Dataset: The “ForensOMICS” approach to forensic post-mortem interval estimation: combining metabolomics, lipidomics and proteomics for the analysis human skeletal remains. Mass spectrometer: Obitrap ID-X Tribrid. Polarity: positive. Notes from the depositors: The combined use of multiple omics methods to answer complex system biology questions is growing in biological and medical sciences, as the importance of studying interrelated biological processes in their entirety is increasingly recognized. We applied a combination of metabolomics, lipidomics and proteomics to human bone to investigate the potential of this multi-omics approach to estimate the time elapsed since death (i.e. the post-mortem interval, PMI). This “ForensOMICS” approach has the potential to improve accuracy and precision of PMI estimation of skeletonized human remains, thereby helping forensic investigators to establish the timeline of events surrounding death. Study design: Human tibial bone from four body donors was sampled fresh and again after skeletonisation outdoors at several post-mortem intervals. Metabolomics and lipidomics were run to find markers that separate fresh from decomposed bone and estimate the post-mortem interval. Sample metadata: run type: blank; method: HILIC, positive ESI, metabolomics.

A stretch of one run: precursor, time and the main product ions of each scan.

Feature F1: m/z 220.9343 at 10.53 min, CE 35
large, > 25 % | 90.9764
small, ≤ 25 % | 166.1859 / 83.0892 / 168.1540

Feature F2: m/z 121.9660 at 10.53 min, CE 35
large, > 25 % | 93.0571 / 94.0648 / 113.1343 / 83.9217

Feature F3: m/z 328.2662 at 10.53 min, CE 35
large, > 25 % | 93.0363 / 98.9838 / 75.0258 / 89.0594 / 117.0726 / 133.0854
small, ≤ 25 % | 283.1743 / 98.1103 / 182.8771 / 98.0126

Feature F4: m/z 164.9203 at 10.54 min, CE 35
large, > 25 % | 164.9210 / 116.6011 / 57.5123 / 141.0658 / 133.6510 / 68.9487 / 160.6089 / 51.2681

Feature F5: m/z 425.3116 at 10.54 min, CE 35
large, > 25 % | 90.9762 / 288.9212 / 220.9343 / 150.1474 / 172.0897 / 79.9861 / 252.9670 / 130.0168
small, ≤ 25 % | 326.9258 / 80.0678

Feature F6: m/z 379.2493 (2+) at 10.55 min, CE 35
large, > 25 % | 173.4645 / 173.4557 / 89.0594 / 489.8762 / 568.5814 / 588.4245 / 637.7752 / 277.0693 / 177.1113 / 157.4926

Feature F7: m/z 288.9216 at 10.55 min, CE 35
large, > 25 % | 90.9763 / 171.1375 / 220.9341
small, ≤ 25 % | 57.0696 / 205.8448 / 203.2426 / 173.9471 / 141.1328 / 196.7813 / 226.9360

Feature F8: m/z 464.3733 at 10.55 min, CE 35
large, > 25 % | 89.0595 / 309.7148 / 271.0452 / 193.0710 / 172.9148 / 185.9884 / 198.1380 / 68.9413 / 153.0704

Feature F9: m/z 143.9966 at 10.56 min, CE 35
large, > 25 % | 98.0962 / 105.3511 / 82.1057 / 95.8212 / 107.5388 / 130.2239

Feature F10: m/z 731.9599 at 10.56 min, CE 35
large, > 25 % | 89.0599 / 597.9766 / 133.0860 / 484.1446 / 450.4983 / 500.4157 / 259.2225 / 293.8584 / 458.5068 / 123.0477

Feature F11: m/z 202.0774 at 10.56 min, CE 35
large, > 25 % | 202.0774
small, ≤ 25 % | 58.0650 / 102.0912 / 133.0647 / 127.9387 / 111.0530 / 136.9088 / 60.0309

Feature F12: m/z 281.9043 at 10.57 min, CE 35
large, > 25 % | 173.4552 / 173.4644 / 90.9763 / 77.3831 / 105.3917 / 78.9440 / 154.6392 / 82.5974 / 95.2236 / 132.5513

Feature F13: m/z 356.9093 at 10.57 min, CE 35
large, > 25 % | 220.9343 / 90.9764 / 253.2669 / 155.1921 / 95.9870 / 270.3298
small, ≤ 25 % | 88.0967

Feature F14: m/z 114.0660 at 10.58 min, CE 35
large, > 25 % | 114.0659
small, ≤ 25 % | 105.1204 / 56.9338 / 64.0107 / 50.9837

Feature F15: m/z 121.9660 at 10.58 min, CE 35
large, > 25 % | 93.0567 / 90.3216 / 70.1988 / 95.5963 / 108.3015 / 56.8496 / 100.5186 / 100.2436 / 99.5048

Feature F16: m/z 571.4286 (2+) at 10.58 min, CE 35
large, > 25 % | 173.4586 / 133.0854 / 221.1383 / 821.6431 / 469.7411 / 360.8622 / 117.0907 / 409.0301 / 443.9120 / 347.6294

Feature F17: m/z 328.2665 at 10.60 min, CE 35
large, > 25 % | 93.0363 / 89.0594 / 75.0258 / 98.9838 / 133.0854
small, ≤ 25 % | 93.0975 / 169.9450 / 117.0729 / 254.0771 / 134.9392

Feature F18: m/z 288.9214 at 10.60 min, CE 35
large, > 25 % | 90.9763 / 171.1374 / 220.9341
small, ≤ 25 % | 57.0697 / 179.1671 / 219.7552 / 62.0663 / 277.8632 / 68.9792

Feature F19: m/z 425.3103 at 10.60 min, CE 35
large, > 25 % | 90.9763 / 220.9337 / 288.9210 / 208.7989 / 168.0573 / 299.0320 / 212.2651 / 70.0875

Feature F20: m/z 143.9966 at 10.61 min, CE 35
large, > 25 % | 98.0961 / 83.6099 / 67.0823 / 60.2851 / 119.4365 / 126.1831 / 58.9486 / 55.5387 / 80.2382 / 68.3757

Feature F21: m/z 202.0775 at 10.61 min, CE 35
large, > 25 % | 202.0773
small, ≤ 25 % | 69.0593 / 154.1868 / 102.0910 / 98.9231 / 92.0455 / 57.0475 / 157.9588 / 111.1240 / 132.9200

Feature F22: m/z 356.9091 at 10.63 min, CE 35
large, > 25 % | 90.9763 / 220.9341 / 288.9216 / 296.2946 / 184.2372
small, ≤ 25 % | 71.0291 / 317.3342 / 217.8931 / 328.1154 / 267.8179

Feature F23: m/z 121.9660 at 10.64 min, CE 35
large, > 25 % | 74.0589 / 94.0646 / 93.0567

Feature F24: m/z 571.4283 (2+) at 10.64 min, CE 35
large, > 25 % | 173.4638 / 173.4557 / 234.3677 / 177.1113 / 133.0857 / 494.2306 / 946.4529 / 155.2530 / 280.3463 / 156.9026

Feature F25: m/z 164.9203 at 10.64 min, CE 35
large, > 25 % | 62.9816 / 158.0525 / 61.9995 / 63.9292 / 140.1539 / 111.8846 / 153.0550 / 95.0335

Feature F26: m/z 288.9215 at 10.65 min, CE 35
large, > 25 % | 90.9764 / 171.1376 / 57.0696 / 220.9341
small, ≤ 25 % | 142.1456 / 97.0469 / 129.0403 / 125.0587

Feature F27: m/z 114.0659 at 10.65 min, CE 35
large, > 25 % | 114.0658 / 76.3769 / 55.0539
small, ≤ 25 % | 93.2527

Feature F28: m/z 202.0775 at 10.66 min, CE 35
large, > 25 % | 202.0773
small, ≤ 25 % | 102.0912 / 58.0650 / 194.7719 / 135.8280 / 76.0433 / 107.0353 / 62.9577

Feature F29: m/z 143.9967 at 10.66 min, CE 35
large, > 25 % | 98.0961 / 79.8836 / 116.9713 / 70.0545

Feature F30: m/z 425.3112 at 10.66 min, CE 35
large, > 25 % | 90.9763 / 220.9338 / 288.9209 / 267.2201 / 322.0242 / 73.0863 / 258.7133 / 279.0104
small, ≤ 25 % | 159.8467

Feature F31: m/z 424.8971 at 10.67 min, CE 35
large, > 25 % | 220.9340 / 90.9764 / 288.9222 / 89.0595 / 383.7519 / 206.1627 / 161.0635 / 116.1494 / 106.9522 / 134.9526

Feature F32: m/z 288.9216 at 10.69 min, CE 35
large, > 25 % | 90.9763 / 171.1375 / 57.0696 / 220.9340
small, ≤ 25 % | 208.8860 / 130.9648 / 121.9808 / 94.9918 / 75.9880

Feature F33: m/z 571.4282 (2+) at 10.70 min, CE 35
large, > 25 % | 173.4625 / 173.4528
small, ≤ 25 % | 133.0853 / 566.6398 / 428.6771 / 358.2293 / 823.5378 / 356.3711 / 482.5046 / 515.2066

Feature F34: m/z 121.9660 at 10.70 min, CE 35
large, > 25 % | 94.0650 / 93.0572 / 108.0906

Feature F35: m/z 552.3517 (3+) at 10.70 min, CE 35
large, > 25 % | 173.4627 / 147.3598 / 147.3520 / 535.4551 / 147.3688 / 147.3432 / 147.3769 / 1533.9277 / 1160.6194 / 363.2324

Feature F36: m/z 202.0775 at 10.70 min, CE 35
large, > 25 % | 202.0772
small, ≤ 25 % | 58.0649 / 62.9257 / 63.0330 / 130.8345

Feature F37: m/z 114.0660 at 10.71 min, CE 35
large, > 25 % | 114.0659
small, ≤ 25 % | 103.5244 / 103.5291 / 106.5396 / 95.0033 / 66.2548

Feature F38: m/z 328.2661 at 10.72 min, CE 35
large, > 25 % | 93.0363 / 98.9837 / 283.1750
small, ≤ 25 % | 89.0592 / 133.0857 / 75.0258 / 117.0728 / 304.2310 / 269.1692 / 82.9714

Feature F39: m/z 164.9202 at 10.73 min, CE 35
large, > 25 % | 164.9204 / 143.1184 / 98.9962

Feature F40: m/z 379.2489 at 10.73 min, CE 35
large, > 25 % | 89.0595 / 300.0055 / 199.8297 / 133.0857 / 64.9494 / 368.3562 / 197.9244 / 232.0490 / 230.0926

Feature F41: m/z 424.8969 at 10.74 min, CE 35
large, > 25 % | 220.9342 / 288.9216 / 90.9763 / 239.1491 / 139.9750 / 133.0852 / 89.0592

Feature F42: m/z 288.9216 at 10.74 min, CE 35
large, > 25 % | 90.9764 / 57.0696 / 171.1376
small, ≤ 25 % | 220.9337 / 203.1719 / 86.8726 / 181.8432 / 98.9655 / 264.8783

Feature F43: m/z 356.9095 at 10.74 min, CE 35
large, > 25 % | 90.9764 / 220.9341 / 288.9214
small, ≤ 25 % | 296.2948 / 223.8261 / 117.9923 / 247.9113 / 274.7076 / 348.0860 / 215.9648

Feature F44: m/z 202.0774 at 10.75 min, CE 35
large, > 25 % | 202.0773
small, ≤ 25 % | 173.4618 / 173.4545 / 200.4107 / 97.1110 / 126.3316 / 60.3403 / 80.8178 / 64.1527 / 60.1041

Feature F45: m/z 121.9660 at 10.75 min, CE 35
large, > 25 % | 93.0570 / 80.0493 / 94.0649 / 77.0140

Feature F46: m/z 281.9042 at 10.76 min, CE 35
large, > 25 % | 172.8559 / 62.0319 / 143.8851 / 58.0648 / 125.0782 / 65.0880

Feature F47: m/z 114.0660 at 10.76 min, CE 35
large, > 25 % | 114.0658
small, ≤ 25 % | 81.8919 / 66.0021

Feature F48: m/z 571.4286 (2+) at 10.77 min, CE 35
large, > 25 % | 173.4575 / 133.0854
small, ≤ 25 % | 969.7082 / 692.1476 / 992.2409 / 177.1111 / 415.2212 / 861.9822 / 670.1768 / 331.9288

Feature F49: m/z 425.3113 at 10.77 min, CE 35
large, > 25 % | 90.9763 / 220.9340 / 288.9208 / 175.1007 / 245.1836 / 423.1712 / 335.3941
small, ≤ 25 % | 375.2327 / 105.1003 / 97.9701

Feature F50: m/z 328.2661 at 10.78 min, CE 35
large, > 25 % | 93.0363 / 89.0593 / 117.0726 / 283.1750 / 98.9840 / 75.0258 / 133.0856 / 109.8929
small, ≤ 25 % | 277.7075 / 89.8939

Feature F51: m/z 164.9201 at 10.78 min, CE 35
large, > 25 % | 124.3103 / 53.1239 / 69.3817 / 114.4987 / 59.6293 / 53.2793 / 89.4242 / 64.9385

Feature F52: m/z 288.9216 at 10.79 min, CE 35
large, > 25 % | 90.9763 / 57.0697 / 171.1377
small, ≤ 25 % | 220.9340 / 75.8731 / 127.0186 / 162.7937

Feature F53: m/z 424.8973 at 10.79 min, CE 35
large, > 25 % | 90.9764 / 220.9342 / 239.1485 / 288.9210 / 89.0593 / 363.0825 / 182.9009 / 181.2110
small, ≤ 25 % | 299.1895 / 101.9953

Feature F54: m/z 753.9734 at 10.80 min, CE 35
large, > 25 % | 391.3615 / 309.7051 / 327.7742 / 89.0593 / 172.8089 / 119.1069 / 105.0963

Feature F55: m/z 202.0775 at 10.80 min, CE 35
large, > 25 % | 202.0773
small, ≤ 25 % | 102.0910 / 159.9297 / 91.0512

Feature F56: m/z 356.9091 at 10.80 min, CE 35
large, > 25 % | 90.9764 / 220.9340 / 296.2946
small, ≤ 25 % | 288.9217 / 313.1633 / 81.0717 / 230.8771 / 228.8741 / 119.8571 / 301.9283

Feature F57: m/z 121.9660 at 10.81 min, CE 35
large, > 25 % | 93.0570 / 80.0491

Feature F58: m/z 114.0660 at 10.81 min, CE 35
large, > 25 % | 114.0657 / 55.9413 / 82.9389 / 54.0021
small, ≤ 25 % | 96.0806 / 71.1048

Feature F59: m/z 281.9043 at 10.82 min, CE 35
large, > 25 % | 147.3599 / 173.4592 / 147.3518 / 147.3328 / 199.5408 / 147.3699 / 147.3786 / 90.8215 / 147.3409 / 170.3445

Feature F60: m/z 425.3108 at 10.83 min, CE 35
large, > 25 % | 220.9339 / 90.9763 / 288.9210 / 137.9056 / 79.9853 / 168.0180

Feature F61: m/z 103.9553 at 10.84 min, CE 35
large, > 25 % | 62.9288 / 58.0650 / 60.0806 / 81.0261

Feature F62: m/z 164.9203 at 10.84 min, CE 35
large, > 25 % | 50.3867 / 80.7162 / 70.1715 / 71.7720 / 74.1625 / 131.2268 / 159.3418 / 158.1656 / 89.2360 / 69.0278

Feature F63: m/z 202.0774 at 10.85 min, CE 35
large, > 25 % | 202.0773
small, ≤ 25 % | 152.9787 / 106.0478 / 79.0775 / 160.0793

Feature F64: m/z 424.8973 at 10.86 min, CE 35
large, > 25 % | 90.9763 / 220.9341 / 288.9217 / 239.1480 / 385.1846 / 67.9599
small, ≤ 25 % | 237.1866 / 164.1081 / 198.2490

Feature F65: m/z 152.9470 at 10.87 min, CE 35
large, > 25 % | 107.0004 / 56.0627 / 101.0966 / 92.9215

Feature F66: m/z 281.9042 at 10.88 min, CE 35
large, > 25 % | 90.9764 / 57.9880 / 256.9397

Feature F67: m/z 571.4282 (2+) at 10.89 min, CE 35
large, > 25 % | 173.4603 / 147.3574 / 133.0857 / 147.3662 / 554.4413 / 574.7897 / 763.0258 / 177.6130 / 147.3479 / 203.8660

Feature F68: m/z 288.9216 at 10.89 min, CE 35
large, > 25 % | 90.9763 / 171.1378 / 220.9340
small, ≤ 25 % | 57.0696 / 146.0844 / 224.9381 / 138.1355 / 269.1596 / 57.9049 / 179.0268

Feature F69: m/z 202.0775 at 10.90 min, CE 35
large, > 25 % | 202.0773
small, ≤ 25 % | 81.0162 / 102.0910

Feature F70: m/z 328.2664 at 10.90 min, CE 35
large, > 25 % | 93.0363 / 98.9839 / 89.0595 / 283.1745 / 75.0259 / 117.0729 / 76.0704
small, ≤ 25 % | 133.0856 / 240.8720 / 95.0752

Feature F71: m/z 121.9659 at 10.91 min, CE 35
large, > 25 % | 85.8927 / 50.0621 / 88.0702 / 93.0572 / 94.9115 / 50.9446 / 76.9853

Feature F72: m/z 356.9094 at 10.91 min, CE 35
large, > 25 % | 90.9763 / 220.9341 / 296.2934 / 288.9214
small, ≤ 25 % | 83.0390 / 205.2551 / 152.9971 / 121.8439 / 137.1317

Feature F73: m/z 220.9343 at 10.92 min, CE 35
large, > 25 % | 90.9763 / 173.4560 / 173.4653
small, ≤ 25 % | 189.1946 / 188.5401 / 67.9236 / 98.1953 / 71.1726 / 89.1922 / 67.1118

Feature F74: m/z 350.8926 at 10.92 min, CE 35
large, > 25 % | 90.9762 / 346.7226 / 114.1550 / 77.0423 / 235.1259 / 69.0546

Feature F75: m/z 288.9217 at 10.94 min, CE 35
large, > 25 % | 90.9763 / 171.1374 / 57.0697
small, ≤ 25 % | 220.9338 / 185.1963 / 237.9075 / 190.9271 / 230.2778 / 78.8718

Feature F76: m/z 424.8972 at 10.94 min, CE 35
large, > 25 % | 220.9341 / 90.9764 / 288.9217 / 89.0596 / 112.0120 / 279.8271 / 336.0917

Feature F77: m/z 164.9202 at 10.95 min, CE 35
large, > 25 % | 164.9200 / 84.0379 / 67.0613

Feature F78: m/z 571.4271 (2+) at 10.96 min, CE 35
large, > 25 % | 133.0855 / 147.3578 / 173.4621 / 147.3770 / 177.1115 / 282.6365 / 147.3483 / 575.7379 / 634.3779 / 232.0766

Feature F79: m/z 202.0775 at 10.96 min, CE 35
large, > 25 % | 202.0773
small, ≤ 25 % | 102.0913 / 98.8925 / 192.1463 / 53.0429 / 76.9236

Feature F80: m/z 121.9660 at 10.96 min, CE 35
large, > 25 % | 94.0647 / 93.0569 / 67.0097 / 105.0698 / 87.0465 / 57.9060 / 52.0125 / 54.0602 / 64.9155

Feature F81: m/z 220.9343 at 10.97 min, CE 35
large, > 25 % | 90.9763 / 58.0649
small, ≤ 25 % | 67.0328 / 70.0956

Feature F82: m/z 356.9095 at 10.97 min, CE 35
large, > 25 % | 90.9764 / 220.9342 / 288.9207 / 296.2935
small, ≤ 25 % | 309.8641 / 287.7525 / 100.0475 / 290.2412 / 102.8559

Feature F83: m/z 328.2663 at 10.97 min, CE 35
large, > 25 % | 93.0363 / 98.9839 / 75.0258 / 283.1743 / 133.0856 / 89.0594 / 117.0727
small, ≤ 25 % | 89.9250 / 249.1746 / 96.0640

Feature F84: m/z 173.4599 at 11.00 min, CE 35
large, > 25 % | 173.4585 / 55.9944 / 63.8208 / 85.8955 / 62.2480 / 150.3591 / 58.6692 / 64.4857 / 132.2700 / 51.5998

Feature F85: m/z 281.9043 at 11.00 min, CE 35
large, > 25 % | 87.0438 / 56.0434 / 90.9762 / 194.0953 / 67.9573

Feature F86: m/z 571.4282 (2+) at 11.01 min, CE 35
large, > 25 % | 173.4635 / 173.4536 / 133.0856
small, ≤ 25 % | 177.1119 / 271.5301 / 563.4143 / 633.1245 / 265.5147 / 417.8379 / 459.9770

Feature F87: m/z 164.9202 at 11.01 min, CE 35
large, > 25 % | 73.0689 / 124.0136 / 136.0463 / 60.9902

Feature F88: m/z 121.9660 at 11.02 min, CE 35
large, > 25 % | 94.0647 / 93.0569 / 81.0988 / 50.9851

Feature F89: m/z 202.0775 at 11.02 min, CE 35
large, > 25 % | 202.0772
small, ≤ 25 % | 102.0911 / 147.9234 / 66.0818 / 57.9350

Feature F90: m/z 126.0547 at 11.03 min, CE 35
large, > 25 % | 84.9594 / 126.0547 / 56.9646 / 102.9700
small, ≤ 25 % | 120.9806 / 81.0332 / 53.0384 / 108.0442 / 71.0126 / 56.0493

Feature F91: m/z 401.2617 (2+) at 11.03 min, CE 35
large, > 25 % | 173.4570
small, ≤ 25 % | 229.2858 / 515.4320 / 427.8536 / 180.5888 / 304.6932 / 195.8559 / 199.1395 / 162.1432 / 170.0377

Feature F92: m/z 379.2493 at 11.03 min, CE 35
large, > 25 % | 89.0594 / 370.8656 / 298.2917 / 283.2033 / 85.8832 / 210.7850

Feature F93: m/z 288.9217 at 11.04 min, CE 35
large, > 25 % | 90.9763 / 171.1375 / 57.0697
small, ≤ 25 % | 220.9344 / 182.2294 / 213.7854 / 123.0355 / 111.9946 / 68.8781 / 83.9992

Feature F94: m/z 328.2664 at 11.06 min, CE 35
large, > 25 % | 93.0363 / 98.9838 / 89.0594 / 283.1751 / 75.0259 / 133.0855 / 117.0727 / 73.9840

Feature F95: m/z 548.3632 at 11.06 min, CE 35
large, > 25 % | 89.0593 / 133.0855 / 212.0383 / 73.0282 / 159.8816 / 368.7850 / 243.1521 / 394.1286 / 146.0933 / 307.8556

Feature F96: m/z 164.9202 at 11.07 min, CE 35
large, > 25 % | 132.2960 / 51.4963 / 79.5289 / 92.6549 / 164.9205 / 119.8948 / 112.4427 / 58.6540 / 105.4988 / 95.8415

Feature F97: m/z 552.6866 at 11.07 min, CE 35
large, > 25 % | 89.0593 / 133.0854 / 177.1119 / 183.0015 / 137.1417 / 250.8772 / 73.0280 / 258.0224 / 446.4944 / 120.8360

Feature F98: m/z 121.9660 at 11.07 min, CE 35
large, > 25 % | 93.0571 / 67.0004 / 66.0012

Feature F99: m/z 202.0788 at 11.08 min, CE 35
large, > 25 % | 202.0772
small, ≤ 25 % | 173.4620 / 102.0912 / 173.4545 / 96.8211 / 71.4357 / 105.2579 / 99.6349 / 71.5746 / 99.7739

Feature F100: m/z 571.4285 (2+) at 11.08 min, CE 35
large, > 25 % | 173.4588 / 133.0856 / 147.3508 / 147.3614 / 147.3800 / 147.3704 / 1079.5889 / 383.8097 / 852.3129 / 406.4208
